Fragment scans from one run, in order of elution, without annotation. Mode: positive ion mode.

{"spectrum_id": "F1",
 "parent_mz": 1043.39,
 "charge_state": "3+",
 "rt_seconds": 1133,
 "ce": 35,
 "mzs": [958.42, 964.29, 986.48, 987.26, 989.48, 996.16, 1003.69, 1006.53, 1009.44, 1013.17, 1018.17, 1018.78, 1023.19, 1026.11, 1028.50, 1029.21, 1362.14, 1428.66, 1452.85, 1481.76, 1483.30, 1484.34],
 "intensities": [278, 273, 240, 327, 495, 292, 485, 295, 766, 875, 336, 999, 342, 351, 787, 274, 329, 476, 258, 252, 351, 257]}

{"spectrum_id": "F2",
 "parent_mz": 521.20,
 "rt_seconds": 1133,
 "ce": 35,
 "mzs": [161.23, 213.44, 216.93, 295.01, 311.14, 313.85, 339.60, 340.94, 345.11, 382.89, 389.38, 414.88, 416.26, 422.41, 430.84, 439.33, 446.09, 455.33, 488.26, 503.19, 506.25, 511.84],
 "intensities": [81, 61, 110, 65, 53, 65, 160, 151, 393, 66, 54, 75, 69, 83, 65, 156, 75, 59, 65, 999, 57, 127]}

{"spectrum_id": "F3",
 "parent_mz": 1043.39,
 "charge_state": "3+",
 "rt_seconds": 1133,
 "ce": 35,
 "mzs": [945.14, 963.98, 970.31, 980.99, 983.16, 986.77, 988.91, 1003.23, 1006.76, 1008.66, 1009.33, 1012.30, 1018.42, 1022.48, 1025.91, 1027.67, 1028.80, 1370.21, 1394.92, 1427.84, 1452.24, 1482.73],
 "intensities": [240, 348, 254, 368, 360, 295, 715, 357, 270, 377, 375, 432, 999, 347, 252, 369, 795, 558, 280, 450, 326, 681]}

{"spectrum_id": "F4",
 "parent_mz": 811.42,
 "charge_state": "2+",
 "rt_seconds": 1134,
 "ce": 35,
 "mzs": [666.27, 680.24, 680.94, 722.77, 723.48, 728.08, 736.88, 737.87, 788.42, 793.68, 1065.53, 1066.47, 1164.69, 1165.53, 1166.54, 1222.54],
 "intensities": [139, 425, 112, 97, 53, 63, 999, 40, 160, 85, 38, 55, 78, 137, 34, 65]}

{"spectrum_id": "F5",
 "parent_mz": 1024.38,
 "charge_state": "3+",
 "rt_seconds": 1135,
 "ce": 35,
 "mzs": [939.22, 946.71, 963.28, 967.47, 968.31, 970.04, 975.11, 981.54, 984.15, 999.06, 1003.17, 1003.82, 1006.32, 1006.96, 1008.92, 1009.72, 1341.85, 1399.45, 1451.73, 1454.34, 1455.07, 1472.03],
 "intensities": [158, 187, 263, 448, 190, 999, 198, 156, 176, 341, 335, 275, 262, 197, 325, 380, 179, 184, 288, 388, 237, 172]}

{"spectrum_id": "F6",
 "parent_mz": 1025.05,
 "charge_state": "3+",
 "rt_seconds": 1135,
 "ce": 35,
 "mzs": [951.77, 958.57, 961.32, 963.85, 964.78, 968.36, 970.44, 999.62, 1000.51, 1003.81, 1007.42, 1008.69, 1009.79, 1257.25, 1342.42, 1371.34, 1400.07, 1424.21, 1443.30, 1446.62, 1452.76, 1455.23],
 "intensities": [221, 351, 205, 194, 260, 427, 821, 181, 243, 488, 292, 185, 999, 183, 674, 217, 514, 283, 190, 413, 227, 469]}

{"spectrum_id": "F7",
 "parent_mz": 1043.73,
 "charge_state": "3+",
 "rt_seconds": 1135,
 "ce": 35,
 "mzs": [946.10, 958.11, 963.70, 964.45, 983.10, 989.16, 990.01, 995.64, 1006.62, 1009.41, 1012.39, 1018.40, 1019.63, 1022.66, 1028.16, 1028.77, 1306.39, 1360.76, 1370.72, 1428.01, 1445.98, 1483.17],
 "intensities": [320, 325, 256, 363, 306, 607, 302, 421, 333, 344, 514, 999, 405, 435, 362, 646, 254, 267, 311, 307, 362, 357]}

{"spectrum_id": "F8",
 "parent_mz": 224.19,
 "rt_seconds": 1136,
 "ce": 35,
 "mzs": [132.15, 138.29, 154.15, 165.20, 178.19, 181.82, 183.09, 196.22, 206.17, 207.08, 208.11],
 "intensities": [36, 31, 127, 110, 295, 76, 330, 95, 344, 999, 100]}

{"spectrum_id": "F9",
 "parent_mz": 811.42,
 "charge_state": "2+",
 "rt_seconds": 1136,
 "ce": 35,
 "mzs": [666.22, 666.93, 680.35, 681.41, 722.97, 727.74, 728.71, 736.76, 737.48, 788.53, 789.44, 793.25, 793.95, 995.59, 1066.42, 1164.42, 1165.45, 1166.56, 1221.97, 1222.66],
 "intensities": [167, 46, 675, 35, 181, 32, 38, 999, 328, 175, 38, 43, 127, 39, 61, 61, 163, 55, 60, 65]}

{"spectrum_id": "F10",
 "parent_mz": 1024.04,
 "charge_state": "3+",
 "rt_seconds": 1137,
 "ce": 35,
 "mzs": [933.21, 946.89, 948.94, 964.07, 969.88, 976.41, 980.87, 995.45, 999.04, 1000.41, 1002.78, 1005.03, 1006.86, 1008.72, 1009.44, 1341.82, 1399.15, 1436.54, 1450.74, 1451.69, 1452.53, 1454.22],
 "intensities": [344, 242, 210, 472, 999, 309, 298, 316, 304, 240, 210, 243, 502, 347, 805, 427, 335, 230, 293, 416, 264, 374]}

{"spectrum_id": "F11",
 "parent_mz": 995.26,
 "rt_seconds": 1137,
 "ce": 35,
 "mzs": [389.18, 432.82, 887.12],
 "intensities": [999, 685, 448]}

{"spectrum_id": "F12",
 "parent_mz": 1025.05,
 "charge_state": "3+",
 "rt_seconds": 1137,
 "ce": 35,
 "mzs": [947.33, 954.63, 957.38, 962.56, 964.32, 965.45, 967.81, 970.42, 993.25, 999.44, 1000.67, 1003.68, 1006.35, 1009.10, 1009.86, 1342.14, 1342.88, 1400.09, 1424.20, 1452.88, 1454.84, 1455.54],
 "intensities": [180, 191, 310, 210, 214, 183, 434, 999, 271, 373, 191, 322, 257, 618, 760, 245, 215, 461, 334, 247, 326, 412]}

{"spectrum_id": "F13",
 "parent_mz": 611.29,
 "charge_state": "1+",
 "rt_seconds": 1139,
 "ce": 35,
 "mzs": [195.06, 196.15, 197.20, 236.25, 237.32, 365.28, 366.31, 367.25, 369.21, 370.18, 397.23, 398.35, 399.33, 437.21, 438.16, 448.21, 449.23, 450.14, 578.09, 579.30, 593.22, 594.13],
 "intensities": [134, 82, 45, 80, 66, 86, 103, 134, 91, 69, 377, 771, 765, 80, 148, 178, 732, 999, 47, 466, 90, 72]}

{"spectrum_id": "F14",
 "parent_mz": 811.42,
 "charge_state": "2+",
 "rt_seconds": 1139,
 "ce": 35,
 "mzs": [666.20, 666.93, 680.35, 681.35, 722.78, 723.53, 727.68, 728.39, 736.78, 737.44, 788.46, 793.59, 995.45, 1065.44, 1066.49, 1164.49, 1165.51, 1166.54, 1221.47, 1222.45, 1223.57],
 "intensities": [157, 39, 623, 43, 148, 35, 32, 32, 999, 316, 242, 124, 45, 40, 75, 83, 187, 36, 39, 88, 35]}

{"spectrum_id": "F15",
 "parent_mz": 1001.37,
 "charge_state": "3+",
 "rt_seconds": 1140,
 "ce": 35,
 "mzs": [916.54, 922.27, 946.21, 947.25, 948.47, 951.97, 952.63, 953.78, 957.99, 963.93, 971.21, 978.65, 980.69, 981.36, 984.41, 986.92, 1301.48, 1309.61, 1318.37, 1319.07, 1436.33, 1438.51],
 "intensities": [255, 421, 326, 245, 294, 398, 274, 222, 404, 286, 241, 458, 289, 188, 999, 712, 175, 440, 270, 347, 260, 443]}

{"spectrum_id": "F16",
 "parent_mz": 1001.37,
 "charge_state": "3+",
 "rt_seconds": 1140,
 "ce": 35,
 "mzs": [848.76, 912.65, 916.18, 921.97, 944.88, 951.28, 951.97, 961.28, 962.23, 970.89, 972.09, 974.80, 980.37, 983.15, 983.82, 986.19, 1198.33, 1281.07, 1318.02, 1420.01, 1428.38, 1435.78],
 "intensities": [167, 267, 690, 586, 202, 182, 574, 311, 192, 471, 196, 221, 399, 193, 999, 494, 187, 167, 533, 220, 172, 164]}

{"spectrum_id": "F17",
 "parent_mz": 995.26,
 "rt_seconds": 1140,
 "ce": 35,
 "mzs": [804.37, 823.28, 880.95, 905.97, 913.64, 920.39, 925.83, 927.85, 928.95, 930.83, 934.58, 938.28, 940.82, 951.05, 955.22, 957.58, 961.51, 974.01, 976.47, 977.89, 979.96, 982.92],
 "intensities": [334, 222, 384, 283, 135, 143, 395, 166, 555, 301, 191, 210, 344, 544, 173, 901, 519, 135, 484, 267, 999, 207]}

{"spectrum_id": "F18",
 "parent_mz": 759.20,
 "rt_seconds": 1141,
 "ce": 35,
 "mzs": [256.27, 303.13, 345.16, 398.92, 435.38, 447.26, 464.90, 520.81, 541.37, 569.42, 596.56, 597.30, 626.88, 678.74, 681.43, 682.08, 689.79, 723.17, 733.71, 741.26, 744.11, 745.33],
 "intensities": [175, 597, 225, 200, 359, 151, 236, 122, 238, 300, 173, 152, 204, 126, 148, 142, 160, 131, 217, 418, 334, 999]}

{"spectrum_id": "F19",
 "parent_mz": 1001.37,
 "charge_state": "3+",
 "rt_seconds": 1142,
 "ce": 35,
 "mzs": [903.65, 916.26, 922.25, 940.57, 941.62, 943.00, 946.33, 952.05, 958.24, 961.84, 964.17, 968.01, 971.16, 976.98, 978.50, 980.89, 984.39, 986.85, 1309.89, 1318.52, 1429.27, 1436.28],
 "intensities": [186, 377, 512, 183, 242, 311, 418, 514, 317, 229, 300, 238, 303, 195, 197, 506, 999, 785, 201, 501, 234, 229]}

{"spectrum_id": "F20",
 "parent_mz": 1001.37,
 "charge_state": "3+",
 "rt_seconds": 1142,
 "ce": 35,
 "mzs": [887.75, 918.67, 921.95, 945.58, 951.65, 952.28, 957.10, 964.73, 969.98, 976.42, 977.99, 980.25, 980.92, 982.49, 983.98, 986.02, 986.74, 1309.58, 1317.81, 1318.58, 1345.33, 1371.22],
 "intensities": [421, 444, 390, 645, 787, 400, 380, 495, 421, 600, 678, 602, 785, 545, 892, 770, 999, 779, 700, 851, 474, 678]}

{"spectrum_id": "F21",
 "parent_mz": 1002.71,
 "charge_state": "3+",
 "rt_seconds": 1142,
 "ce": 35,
 "mzs": [903.48, 916.99, 922.52, 946.26, 947.12, 948.97, 952.56, 958.18, 965.30, 971.64, 977.36, 981.45, 984.83, 987.12, 990.38, 1302.09, 1310.25, 1318.71, 1319.55, 1430.26, 1436.82, 1438.73],
 "intensities": [200, 237, 541, 193, 216, 167, 635, 441, 161, 184, 223, 456, 999, 549, 151, 162, 236, 295, 413, 156, 186, 195]}

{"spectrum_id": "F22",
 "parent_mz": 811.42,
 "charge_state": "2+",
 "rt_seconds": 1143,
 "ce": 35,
 "mzs": [666.19, 679.79, 680.46, 681.46, 722.41, 723.02, 728.17, 736.75, 737.47, 788.49, 793.58, 994.41, 1065.39, 1066.46, 1164.43, 1165.45, 1166.56, 1222.51, 1223.56],
 "intensities": [141, 112, 538, 32, 41, 122, 88, 999, 341, 232, 165, 33, 44, 83, 106, 189, 67, 76, 32]}

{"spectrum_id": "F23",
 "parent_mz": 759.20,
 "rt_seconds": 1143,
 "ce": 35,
 "mzs": [282.24, 297.74, 303.14, 419.06, 429.02, 461.79, 465.01, 477.26, 480.25, 553.49, 580.21, 597.08, 626.92, 637.91, 704.65, 725.75, 728.18, 735.53, 741.05, 742.69, 745.27, 746.97],
 "intensities": [74, 82, 999, 123, 215, 102, 390, 165, 135, 99, 160, 75, 700, 252, 108, 195, 171, 385, 123, 263, 249, 99]}

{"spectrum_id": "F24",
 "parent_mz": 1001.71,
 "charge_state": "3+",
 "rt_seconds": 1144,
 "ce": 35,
 "mzs": [916.27, 921.83, 939.30, 940.23, 941.36, 942.88, 946.14, 951.92, 957.74, 976.71, 978.07, 980.70, 983.73, 984.38, 986.44, 1318.37, 1319.05, 1362.57, 1371.61, 1420.37, 1428.67, 1436.08],
 "intensities": [252, 545, 327, 239, 281, 313, 235, 408, 587, 227, 320, 541, 376, 911, 999, 513, 332, 204, 271, 386, 224, 267]}

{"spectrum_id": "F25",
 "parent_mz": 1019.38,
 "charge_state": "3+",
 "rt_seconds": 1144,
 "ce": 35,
 "mzs": [896.02, 933.99, 940.04, 958.36, 964.09, 965.15, 966.27, 969.61, 970.61, 975.77, 985.26, 988.85, 994.92, 998.58, 1002.01, 1002.77, 1004.47, 1330.77, 1345.60, 1409.35, 1447.33, 1462.96],
 "intensities": [201, 193, 369, 266, 239, 254, 207, 498, 484, 562, 216, 310, 586, 689, 445, 253, 999, 211, 349, 195, 195, 219]}

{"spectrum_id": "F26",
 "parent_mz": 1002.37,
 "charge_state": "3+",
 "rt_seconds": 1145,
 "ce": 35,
 "mzs": [910.79, 916.32, 921.51, 922.33, 935.65, 940.36, 946.15, 952.25, 958.01, 965.32, 971.17, 977.22, 981.01, 984.56, 986.98, 1310.51, 1318.81, 1382.80, 1420.77, 1427.98, 1436.38, 1438.32],
 "intensities": [189, 417, 173, 618, 164, 185, 386, 679, 483, 298, 235, 193, 418, 999, 568, 180, 519, 165, 177, 174, 171, 254]}

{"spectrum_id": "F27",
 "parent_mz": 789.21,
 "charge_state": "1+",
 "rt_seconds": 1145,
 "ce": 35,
 "mzs": [318.08, 333.07, 375.06, 465.01, 494.96, 626.95, 656.78],
 "intensities": [117, 999, 58, 72, 83, 52, 122]}

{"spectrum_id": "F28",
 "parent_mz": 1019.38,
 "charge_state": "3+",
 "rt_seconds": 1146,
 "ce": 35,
 "mzs": [859.45, 897.50, 921.01, 925.10, 930.60, 934.37, 939.92, 943.56, 953.82, 964.14, 970.01, 975.71, 980.71, 989.03, 993.34, 994.68, 999.07, 1002.06, 1002.71, 1004.55, 1345.38, 1454.78],
 "intensities": [217, 215, 265, 204, 224, 359, 261, 207, 202, 359, 921, 999, 292, 204, 212, 493, 346, 586, 207, 950, 300, 246]}

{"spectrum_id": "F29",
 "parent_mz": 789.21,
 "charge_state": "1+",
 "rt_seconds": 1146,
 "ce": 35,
 "mzs": [318.07, 333.10, 375.11, 465.06, 495.05, 627.08, 656.83],
 "intensities": [139, 999, 58, 75, 99, 77, 140]}

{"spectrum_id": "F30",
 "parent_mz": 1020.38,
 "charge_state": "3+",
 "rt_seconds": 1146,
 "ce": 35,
 "mzs": [921.43, 934.65, 940.44, 964.52, 965.60, 966.83, 970.38, 971.30, 976.13, 982.23, 983.49, 989.12, 995.26, 999.17, 999.92, 1002.57, 1003.20, 1004.81, 1005.42, 1345.76, 1346.44, 1455.09],
 "intensities": [197, 270, 436, 693, 218, 288, 805, 196, 999, 326, 303, 357, 286, 382, 235, 767, 251, 698, 300, 371, 313, 179]}

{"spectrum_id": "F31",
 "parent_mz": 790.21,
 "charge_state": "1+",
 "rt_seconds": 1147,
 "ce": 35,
 "mzs": [220.10, 317.97, 319.21, 333.07, 334.12, 372.52, 375.02, 405.41, 464.87, 466.07, 496.12, 579.93, 627.50, 628.19, 657.29, 657.91, 674.67, 691.28, 756.13, 769.43, 772.59, 781.14],
 "intensities": [39, 144, 95, 999, 654, 45, 35, 67, 95, 217, 82, 41, 115, 112, 172, 74, 49, 41, 69, 125, 48, 70]}

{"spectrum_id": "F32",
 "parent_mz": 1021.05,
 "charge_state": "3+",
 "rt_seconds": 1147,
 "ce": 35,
 "mzs": [934.88, 940.79, 959.00, 961.51, 964.31, 965.17, 966.20, 967.04, 970.65, 971.48, 976.56, 982.56, 984.29, 989.69, 995.23, 999.52, 1002.84, 1003.45, 1005.39, 1338.05, 1346.58, 1464.22],
 "intensities": [188, 391, 170, 154, 165, 490, 268, 202, 874, 204, 838, 246, 170, 413, 268, 604, 534, 280, 999, 232, 475, 248]}

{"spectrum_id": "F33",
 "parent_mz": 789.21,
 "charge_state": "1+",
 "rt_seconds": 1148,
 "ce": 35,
 "mzs": [317.99, 333.07, 375.09, 465.09, 494.89, 627.06, 656.94],
 "intensities": [165, 999, 120, 123, 118, 99, 122]}

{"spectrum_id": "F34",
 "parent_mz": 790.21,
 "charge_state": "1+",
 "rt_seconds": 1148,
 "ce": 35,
 "mzs": [318.16, 333.03, 334.08, 375.05, 465.05, 495.15, 627.01, 656.80],
 "intensities": [135, 999, 43, 71, 100, 84, 83, 136]}

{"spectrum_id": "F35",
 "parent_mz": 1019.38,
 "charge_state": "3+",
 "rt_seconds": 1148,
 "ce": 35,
 "mzs": [892.00, 928.74, 940.29, 959.75, 960.80, 964.42, 965.42, 970.15, 970.94, 972.02, 975.67, 976.30, 989.00, 994.98, 998.88, 1002.48, 1003.21, 1004.74, 1336.65, 1337.49, 1345.74, 1463.15],
 "intensities": [195, 196, 352, 239, 192, 414, 275, 732, 235, 186, 299, 329, 300, 290, 210, 769, 239, 999, 240, 203, 577, 240]}

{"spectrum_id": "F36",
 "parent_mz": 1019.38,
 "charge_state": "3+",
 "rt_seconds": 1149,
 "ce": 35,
 "mzs": [903.68, 921.04, 934.26, 939.93, 958.59, 959.32, 960.45, 963.91, 969.83, 975.77, 980.09, 981.53, 988.79, 992.49, 994.81, 995.97, 998.53, 1002.10, 1004.46, 1336.37, 1345.45, 1395.70],
 "intensities": [220, 281, 453, 413, 446, 249, 404, 492, 696, 810, 243, 505, 306, 223, 228, 243, 616, 905, 999, 251, 470, 232]}

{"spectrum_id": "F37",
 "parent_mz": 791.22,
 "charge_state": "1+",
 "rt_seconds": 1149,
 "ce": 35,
 "mzs": [318.99, 320.15, 333.12, 334.08, 335.06, 375.59, 377.29, 418.50, 465.14, 465.95, 491.35, 496.92, 624.31, 628.08, 629.10, 646.36, 658.74, 690.46, 717.42, 726.09, 765.89, 778.80],
 "intensities": [75, 60, 999, 573, 267, 60, 69, 72, 100, 127, 49, 124, 55, 44, 230, 72, 154, 61, 74, 56, 92, 146]}

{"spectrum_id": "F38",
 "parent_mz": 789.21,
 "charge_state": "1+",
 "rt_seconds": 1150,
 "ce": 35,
 "mzs": [318.08, 333.13, 375.06, 465.07, 495.10, 537.29, 626.93, 656.91, 744.00, 753.10],
 "intensities": [211, 999, 292, 354, 164, 39, 193, 95, 32, 30]}

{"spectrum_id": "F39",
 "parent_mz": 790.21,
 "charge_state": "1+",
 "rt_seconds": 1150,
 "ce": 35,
 "mzs": [318.04, 333.10, 334.11, 375.04, 465.10, 466.11, 494.98, 626.99, 656.82],
 "intensities": [120, 999, 85, 125, 136, 32, 76, 84, 111]}

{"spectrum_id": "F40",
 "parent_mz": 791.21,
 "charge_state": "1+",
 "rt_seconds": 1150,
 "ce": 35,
 "mzs": [317.66, 318.28, 319.04, 333.08, 334.15, 335.15, 375.06, 426.40, 466.18, 467.07, 495.07, 496.11, 497.12, 624.20, 628.82, 634.50, 658.20, 658.97, 746.28, 748.35, 762.04, 765.75],
 "intensities": [90, 70, 109, 687, 999, 835, 99, 102, 166, 192, 131, 128, 184, 659, 571, 97, 223, 129, 129, 89, 205, 134]}

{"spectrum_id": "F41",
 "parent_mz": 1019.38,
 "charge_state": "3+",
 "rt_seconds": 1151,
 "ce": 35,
 "mzs": [920.96, 934.20, 940.00, 960.82, 964.36, 965.51, 966.56, 969.96, 975.43, 976.12, 981.28, 989.05, 994.79, 998.73, 999.61, 1001.72, 1002.43, 1004.61, 1336.60, 1344.66, 1345.60, 1462.70],
 "intensities": [283, 216, 494, 264, 476, 348, 317, 969, 506, 701, 183, 226, 418, 664, 180, 537, 380, 999, 222, 267, 376, 301]}

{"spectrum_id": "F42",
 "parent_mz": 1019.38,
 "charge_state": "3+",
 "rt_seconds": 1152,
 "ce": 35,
 "mzs": [866.67, 876.20, 895.59, 908.17, 920.84, 947.49, 955.54, 960.41, 964.82, 969.96, 975.38, 988.82, 994.53, 1000.92, 1001.81, 1004.38, 1161.74, 1197.07, 1211.22, 1327.44, 1337.26, 1345.42],
 "intensities": [241, 282, 368, 378, 499, 440, 199, 233, 247, 810, 420, 220, 248, 278, 495, 999, 272, 229, 207, 238, 253, 276]}

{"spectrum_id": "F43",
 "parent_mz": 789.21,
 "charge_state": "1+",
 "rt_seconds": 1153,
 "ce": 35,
 "mzs": [318.06, 333.05, 375.16, 465.15, 495.09, 626.99, 656.94],
 "intensities": [126, 999, 81, 84, 102, 58, 156]}

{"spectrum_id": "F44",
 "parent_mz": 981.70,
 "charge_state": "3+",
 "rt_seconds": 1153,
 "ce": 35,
 "mzs": [897.34, 902.91, 922.25, 929.17, 944.72, 945.90, 948.45, 951.75, 956.27, 957.74, 959.00, 961.70, 965.26, 967.56, 1272.43, 1280.42, 1281.35, 1288.91, 1289.99, 1391.96, 1400.78, 1409.45],
 "intensities": [283, 430, 269, 154, 134, 254, 204, 258, 144, 658, 342, 501, 999, 242, 177, 119, 267, 172, 361, 169, 168, 158]}

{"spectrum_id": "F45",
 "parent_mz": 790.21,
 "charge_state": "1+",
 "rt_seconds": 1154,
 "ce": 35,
 "mzs": [308.96, 318.15, 319.16, 333.07, 334.12, 375.12, 375.99, 465.09, 466.00, 478.28, 495.60, 496.23, 507.28, 558.28, 573.09, 628.19, 642.65, 656.75, 657.94, 692.18, 769.15, 772.08],
 "intensities": [39, 141, 41, 999, 752, 184, 64, 161, 52, 137, 100, 127, 56, 36, 44, 100, 77, 48, 73, 69, 77, 96]}

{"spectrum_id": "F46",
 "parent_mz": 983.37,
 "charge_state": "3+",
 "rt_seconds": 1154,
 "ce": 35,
 "mzs": [878.57, 891.77, 897.60, 903.52, 923.00, 937.31, 938.98, 940.21, 942.98, 946.49, 952.23, 958.09, 962.15, 964.59, 965.62, 968.01, 1281.67, 1290.25, 1345.84, 1400.61, 1401.34, 1409.59],
 "intensities": [124, 125, 289, 303, 150, 129, 130, 149, 258, 396, 492, 641, 472, 165, 999, 671, 280, 241, 134, 144, 129, 148]}

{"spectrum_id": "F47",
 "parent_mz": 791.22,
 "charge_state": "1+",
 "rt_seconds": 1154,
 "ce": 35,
 "mzs": [318.05, 333.20, 334.14, 335.22, 375.87, 425.68, 466.00, 467.26, 495.88, 624.20, 628.83, 633.99, 642.08, 656.78, 662.26, 744.64, 747.39, 748.37, 757.10, 766.14, 769.82, 772.76],
 "intensities": [449, 809, 999, 463, 194, 195, 260, 230, 225, 527, 293, 553, 223, 189, 225, 193, 189, 354, 752, 190, 558, 333]}

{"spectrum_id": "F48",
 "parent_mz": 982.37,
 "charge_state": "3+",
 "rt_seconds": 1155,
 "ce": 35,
 "mzs": [897.13, 902.97, 922.57, 923.81, 938.66, 942.44, 944.53, 946.01, 947.02, 951.80, 957.81, 958.82, 961.85, 965.03, 967.70, 1281.50, 1289.25, 1290.16, 1334.19, 1391.64, 1400.77, 1409.53],
 "intensities": [256, 315, 175, 212, 211, 218, 219, 465, 158, 627, 669, 197, 500, 999, 664, 242, 238, 403, 175, 248, 295, 238]}

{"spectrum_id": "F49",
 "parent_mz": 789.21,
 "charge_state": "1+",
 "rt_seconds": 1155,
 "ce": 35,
 "mzs": [317.47, 318.10, 333.14, 375.10, 465.12, 495.00, 627.06, 656.89],
 "intensities": [45, 161, 999, 114, 89, 71, 48, 154]}

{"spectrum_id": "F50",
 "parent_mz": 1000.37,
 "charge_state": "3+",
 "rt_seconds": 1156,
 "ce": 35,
 "mzs": [884.61, 896.16, 909.29, 915.18, 921.01, 946.03, 960.46, 962.75, 964.09, 966.22, 969.79, 974.07, 975.64, 979.78, 982.31, 983.13, 985.49, 1279.56, 1308.42, 1316.44, 1317.11, 1418.85],
 "intensities": [127, 162, 171, 188, 309, 259, 199, 248, 588, 250, 706, 132, 999, 360, 186, 599, 757, 135, 138, 268, 400, 262]}

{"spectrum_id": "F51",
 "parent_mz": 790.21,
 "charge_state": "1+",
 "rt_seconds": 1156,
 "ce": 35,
 "mzs": [333.13, 334.19, 376.15, 386.36, 387.40, 466.26, 494.62, 496.23, 517.27, 573.16, 574.30, 643.30, 645.40, 657.69, 689.64, 694.80, 724.72, 757.99, 767.32, 768.16, 771.55, 773.31],
 "intensities": [999, 271, 155, 115, 124, 194, 107, 136, 97, 470, 228, 195, 135, 362, 595, 180, 140, 142, 799, 163, 360, 104]}

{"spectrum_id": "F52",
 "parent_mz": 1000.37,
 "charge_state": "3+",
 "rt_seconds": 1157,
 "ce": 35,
 "mzs": [915.37, 920.94, 946.30, 951.74, 958.47, 960.71, 962.59, 964.02, 966.34, 969.89, 975.76, 979.65, 982.08, 983.39, 985.47, 1234.21, 1297.24, 1308.33, 1316.83, 1380.85, 1409.83, 1419.19],
 "intensities": [192, 398, 128, 159, 175, 230, 172, 413, 263, 992, 999, 521, 152, 631, 665, 123, 170, 335, 385, 145, 140, 166]}

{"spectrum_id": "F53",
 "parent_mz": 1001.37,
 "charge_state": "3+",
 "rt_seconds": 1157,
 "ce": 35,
 "mzs": [915.86, 921.50, 946.21, 946.99, 951.97, 961.01, 964.28, 966.96, 969.89, 970.53, 976.18, 980.21, 983.50, 984.25, 985.69, 986.32, 989.28, 1317.14, 1317.93, 1381.58, 1411.13, 1419.54],
 "intensities": [430, 568, 302, 276, 477, 547, 564, 308, 376, 863, 999, 815, 866, 282, 356, 900, 303, 359, 404, 229, 276, 373]}

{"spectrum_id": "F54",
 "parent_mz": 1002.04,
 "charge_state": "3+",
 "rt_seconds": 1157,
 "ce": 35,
 "mzs": [916.20, 921.76, 941.06, 947.02, 952.24, 953.48, 957.75, 961.20, 961.95, 964.40, 965.01, 967.13, 970.78, 976.57, 980.36, 981.03, 983.96, 986.32, 989.70, 1318.22, 1382.18, 1419.84],
 "intensities": [208, 505, 191, 321, 185, 150, 114, 115, 119, 124, 418, 247, 931, 999, 322, 201, 736, 776, 126, 436, 124, 161]}

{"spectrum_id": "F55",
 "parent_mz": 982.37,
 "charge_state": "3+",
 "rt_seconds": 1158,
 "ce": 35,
 "mzs": [896.79, 903.04, 910.31, 927.72, 938.70, 944.42, 945.51, 951.33, 951.96, 955.40, 957.44, 958.62, 961.44, 964.71, 965.38, 966.91, 967.52, 1280.82, 1289.37, 1290.00, 1383.14, 1391.39],
 "intensities": [210, 386, 208, 274, 227, 217, 278, 293, 338, 200, 780, 260, 857, 999, 216, 474, 487, 385, 327, 229, 216, 349]}

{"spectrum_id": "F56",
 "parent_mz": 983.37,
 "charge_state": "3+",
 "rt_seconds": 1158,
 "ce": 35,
 "mzs": [897.39, 903.31, 928.58, 938.93, 942.51, 944.94, 946.41, 948.41, 952.08, 953.18, 957.48, 958.08, 959.33, 961.60, 962.22, 965.09, 965.81, 967.87, 1281.23, 1290.04, 1392.26, 1409.78],
 "intensities": [386, 415, 293, 216, 223, 194, 561, 233, 626, 241, 265, 597, 316, 275, 410, 999, 477, 897, 253, 609, 222, 210]}

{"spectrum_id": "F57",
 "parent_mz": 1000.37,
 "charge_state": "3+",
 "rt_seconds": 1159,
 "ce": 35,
 "mzs": [915.42, 920.95, 940.52, 945.80, 952.69, 958.20, 960.54, 963.99, 966.26, 969.82, 970.85, 975.83, 977.16, 979.80, 982.55, 983.26, 985.22, 985.84, 989.01, 1317.03, 1370.10, 1418.91],
 "intensities": [401, 487, 193, 390, 159, 283, 299, 607, 271, 999, 171, 946, 195, 410, 242, 449, 250, 977, 161, 466, 172, 354]}

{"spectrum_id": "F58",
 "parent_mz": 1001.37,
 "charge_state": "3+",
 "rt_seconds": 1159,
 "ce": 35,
 "mzs": [915.77, 921.50, 937.53, 940.78, 946.68, 952.05, 958.78, 961.28, 964.34, 965.06, 966.93, 970.40, 976.09, 979.90, 980.54, 983.46, 984.20, 986.01, 1317.38, 1318.06, 1419.84, 1427.58],
 "intensities": [169, 380, 206, 238, 198, 183, 197, 317, 371, 162, 211, 818, 700, 181, 536, 388, 220, 999, 187, 213, 268, 170]}

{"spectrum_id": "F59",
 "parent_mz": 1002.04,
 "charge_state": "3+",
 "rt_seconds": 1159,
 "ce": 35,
 "mzs": [915.96, 921.77, 941.47, 947.31, 952.30, 957.87, 958.93, 961.40, 964.07, 965.03, 966.98, 970.81, 976.49, 977.97, 980.61, 983.73, 984.43, 986.38, 1317.80, 1318.65, 1419.75, 1420.67],
 "intensities": [199, 355, 191, 211, 157, 149, 147, 231, 183, 420, 177, 859, 999, 191, 539, 520, 319, 707, 326, 226, 144, 134]}

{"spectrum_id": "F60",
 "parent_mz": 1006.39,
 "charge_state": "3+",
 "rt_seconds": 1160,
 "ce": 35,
 "mzs": [790.11, 824.99, 839.27, 861.03, 929.23, 961.35, 965.78, 969.88, 971.77, 978.38, 981.25, 984.96, 988.73, 1119.70, 1262.80, 1287.22, 1308.35, 1324.28, 1369.54, 1397.32, 1420.09, 1434.48],
 "intensities": [276, 298, 466, 572, 601, 581, 345, 439, 581, 957, 666, 534, 999, 334, 574, 504, 318, 622, 738, 529, 437, 311]}

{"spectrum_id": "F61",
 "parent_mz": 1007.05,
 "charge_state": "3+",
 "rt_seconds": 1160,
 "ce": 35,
 "mzs": [845.60, 910.74, 916.45, 946.65, 958.31, 964.89, 970.04, 973.23, 977.04, 978.75, 984.26, 986.14, 987.14, 988.99, 989.97, 991.58, 992.96, 995.49, 1145.39, 1237.14, 1253.46, 1427.11],
 "intensities": [267, 198, 315, 255, 187, 228, 488, 189, 435, 420, 217, 999, 267, 689, 527, 662, 653, 215, 222, 226, 239, 201]}

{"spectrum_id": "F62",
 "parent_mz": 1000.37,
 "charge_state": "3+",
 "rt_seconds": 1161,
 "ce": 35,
 "mzs": [915.40, 921.04, 928.72, 940.47, 946.40, 951.69, 960.89, 963.04, 964.32, 966.69, 970.04, 975.93, 979.70, 980.33, 982.42, 983.39, 985.59, 986.27, 989.08, 1308.50, 1317.25, 1381.17],
 "intensities": [194, 144, 200, 230, 300, 291, 192, 171, 561, 211, 828, 999, 212, 200, 150, 539, 843, 405, 137, 226, 250, 154]}

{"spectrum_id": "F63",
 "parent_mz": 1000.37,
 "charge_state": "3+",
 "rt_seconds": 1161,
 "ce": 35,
 "mzs": [901.71, 909.49, 914.90, 920.82, 940.29, 946.20, 951.40, 954.75, 962.67, 963.71, 969.85, 975.57, 979.38, 983.04, 985.08, 985.75, 1307.24, 1308.14, 1316.32, 1317.04, 1369.86, 1409.83],
 "intensities": [219, 270, 290, 500, 235, 243, 236, 273, 458, 521, 527, 980, 580, 999, 389, 250, 207, 343, 210, 230, 224, 256]}

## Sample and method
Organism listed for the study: Spinacia oleracea
Mass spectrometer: LTQ-FT (Thermo Fisher Scientific)
Run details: organism: Spinacia oleracea; cultivar: Kurohaminstarland; tissue: leaf
Title: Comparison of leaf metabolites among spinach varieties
